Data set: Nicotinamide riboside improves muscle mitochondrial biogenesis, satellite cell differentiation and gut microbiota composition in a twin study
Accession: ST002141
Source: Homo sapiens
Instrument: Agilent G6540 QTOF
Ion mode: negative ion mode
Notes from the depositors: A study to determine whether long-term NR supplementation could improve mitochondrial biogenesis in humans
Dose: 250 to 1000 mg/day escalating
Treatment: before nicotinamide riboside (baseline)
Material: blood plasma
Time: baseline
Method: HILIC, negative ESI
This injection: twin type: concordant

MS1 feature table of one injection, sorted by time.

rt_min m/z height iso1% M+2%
5.73 497.000 7.9e2 - -
5.75 504.999 1.1e3 - -
5.76 456.988 8.8e2 - -
5.76 661.008 8.8e2 - -
5.76 354.991 8.6e2 - -
5.76 567.002 8.2e2 - -
5.78 296.998 9.6e2 - -
5.79 438.997 9.9e2 - -
5.79 744.998 9.3e2 - -
5.79 473.000 9.2e2 - -
5.79 631.002 9.1e2 - -
5.79 598.998 9.1e2 - -
5.79 192.990 9.1e2 - -
5.79 468.999 8.8e2 - -
5.79 432.999 8.6e2 - -
5.79 561.003 8.6e2 - -
5.79 624.998 8.5e2 - -
5.79 415.002 8.4e2 - -
5.79 483.001 8.2e2 - -
5.79 593.005 8.1e2 - -
5.79 446.992 8.1e2 - -
5.79 535.000 8.0e2 - -
5.79 619.005 7.9e2 - -
5.80 356.998 1.3e3 - -
5.80 522.998 1.1e3 - -
5.80 226.997 1.0e3 - -
5.80 298.991 1.0e3 - -
5.80 669.002 9.3e2 - -
5.80 242.989 9.3e2 - -
5.80 284.999 9.0e2 - -
5.80 322.994 8.7e2 - -
5.80 388.998 8.6e2 - -
5.80 434.997 8.4e2 - -
5.80 336.990 8.4e2 - -
5.80 703.004 8.4e2 - -
5.80 412.993 8.3e2 - -
5.80 587.004 8.1e2 - -
5.80 315.042 8.0e2 - -
5.80 683.003 8.0e2 - -
5.80 366.994 7.9e2 - -
5.81 408.994 1.2e3 - -
5.81 664.999 1.1e3 - -
5.81 382.999 9.6e2 - -
5.81 346.995 9.4e2 - -
5.81 470.999 9.4e2 - -
5.81 581.004 9.2e2 - -
5.81 268.988 9.2e2 - -
5.81 573.001 9.2e2 - -
5.81 350.991 9.1e2 - -
5.81 594.996 9.0e2 - -
5.81 135.029 9.0e2 - -
5.81 590.993 8.3e2 - -
5.81 663.001 8.1e2 - -
5.81 338.997 8.0e2 - -
5.81 799.009 8.0e2 - -
5.81 540.995 8.0e2 - -
5.81 557.000 7.9e2 - -
5.81 606.999 7.9e2 - -
5.82 294.986 1.2e3 - -
5.82 394.981 9.4e2 - -
5.82 341.002 9.2e2 - -
5.82 486.998 9.1e2 - -
5.82 526.990 7.9e2 - -
5.83 384.992 1.0e3 - -
5.83 406.996 8.7e2 - -
5.83 521.000 8.5e2 - -
5.84 537.000 8.3e2 - -
5.85 448.996 9.0e2 - -
5.85 542.994 8.8e2 - -
5.85 544.994 8.5e2 - -
5.87 380.995 8.6e2 - -
5.89 358.995 1.1e3 - -
5.89 306.999 9.0e2 - -
5.90 430.994 8.5e2 - -
5.90 532.996 8.0e2 - -
5.91 300.993 9.8e2 - -
5.91 520.992 9.0e2 - -
5.91 342.991 8.7e2 - -
5.91 468.992 8.2e2 - -
5.92 318.986 1.1e3 - -
5.92 338.992 9.7e2 - -
5.92 480.997 9.6e2 - -
5.92 586.996 9.0e2 - -
5.92 705.003 7.9e2 - -
5.93 248.961 1.2e3 - -
5.93 502.994 8.9e2 - -
5.93 344.984 8.6e2 - -
5.93 552.995 8.5e2 - -
5.93 474.996 8.1e2 - -
5.94 202.996 1.1e3 - -
5.94 368.993 1.1e3 - -
5.94 560.995 9.7e2 - -
5.94 262.995 9.7e2 - -
5.94 268.987 9.6e2 - -
5.94 407.000 9.3e2 - -
5.94 134.865 8.8e2 - -
5.94 444.994 8.3e2 - -
5.94 292.987 8.3e2 - -
5.94 531.000 8.1e2 - -
5.94 739.003 7.9e2 - -
5.95 346.994 1.0e3 - -
5.95 432.998 1.0e3 - -
5.95 648.998 8.8e2 - -
5.95 673.000 8.7e2 - -
5.96 501.001 9.6e2 - -
5.96 532.993 8.7e2 - -
5.96 392.990 8.1e2 - -
5.97 400.994 1.0e3 - -
5.97 470.995 9.9e2 - -
5.97 294.988 9.1e2 - -
5.97 624.999 8.2e2 - -
5.97 594.999 8.2e2 - -
5.98 670.996 9.8e2 - -
5.98 454.998 9.3e2 - -
5.98 875.007 7.9e2 - -
5.99 374.991 1.3e3 - -
5.99 314.990 1.1e3 - -
5.99 544.995 9.2e2 - -
6.00 465.000 8.6e2 - -
6.00 274.994 8.5e2 - -
6.00 468.999 8.4e2 - -
6.00 647.004 8.0e2 - -
6.00 538.992 7.9e2 - -
6.01 386.989 8.6e2 - -
6.01 601.000 8.4e2 - -
6.01 416.994 8.1e2 - -
6.01 823.009 8.0e2 - -
6.02 490.994 9.5e2 - -
6.02 821.009 8.9e2 - -
6.02 620.996 8.6e2 - -
6.02 474.991 8.1e2 - -
6.03 318.985 1.2e3 - -
6.03 292.988 9.6e2 - -
6.03 472.990 9.3e2 - -
6.03 533.002 9.2e2 - -
6.04 783.010 9.2e2 - -
6.04 334.987 8.9e2 - -
6.04 426.989 8.6e2 - -
6.05 703.001 8.8e2 - -
6.05 320.996 8.8e2 - -
6.05 228.991 8.3e2 - -
6.06 615.002 9.9e2 - -
6.06 466.996 9.0e2 - -
6.06 602.999 8.6e2 - -
6.06 492.995 8.6e2 - -
6.06 757.004 8.1e2 - -
6.07 418.993 1.1e3 - -
6.07 356.995 1.0e3 - -
6.08 583.003 8.6e2 - -
6.08 516.997 8.5e2 - -
6.08 484.998 8.5e2 - -
6.09 406.994 9.9e2 - -
6.09 468.993 9.8e2 - -
6.09 436.996 8.2e2 - -
6.09 226.996 8.1e2 - -
6.10 747.001 9.1e2 - -
6.10 542.998 8.5e2 - -
6.11 494.993 8.3e2 - -
6.12 368.990 9.8e2 - -
6.12 587.004 9.2e2 - -
6.12 547.001 8.9e2 - -
6.12 378.998 8.8e2 - -
6.12 420.995 8.7e2 - -
6.12 404.991 7.9e2 - -
6.14 565.002 9.1e2 - -
6.14 307.001 8.7e2 - -
6.14 569.002 7.9e2 - -
6.15 322.994 8.6e2 - -
6.16 426.993 8.1e2 - -
6.17 296.999 8.9e2 - -
6.17 414.996 8.7e2 - -
6.17 276.992 8.7e2 - -
6.18 450.996 8.4e2 - -
6.18 596.992 8.0e2 - -
6.19 292.988 1.0e3 - -
6.19 572.994 8.6e2 - -
6.20 416.992 1.1e3 - -
6.20 472.998 9.8e2 - -
6.20 410.993 8.4e2 - -
6.20 554.996 8.1e2 - -
6.21 446.993 8.5e2 - -
6.22 456.995 1.1e3 - -
6.22 382.997 1.0e3 - -
6.22 268.986 8.8e2 - -
6.22 262.991 8.3e2 - -
6.22 506.993 7.9e2 - -
6.23 408.994 1.1e3 - -
6.23 665.007 8.3e2 - -
6.24 583.001 1.0e3 - -
6.24 390.996 9.8e2 - -
6.24 518.997 8.1e2 - -
6.25 170.990 1.2e3 - -
6.25 441.000 9.4e2 - -
6.25 328.991 9.2e2 - -
6.25 464.999 8.7e2 - -
6.25 511.003 8.7e2 - -
6.25 434.990 8.7e2 - -
6.25 564.992 8.6e2 - -
6.25 478.996 8.5e2 - -
6.25 431.005 8.5e2 - -
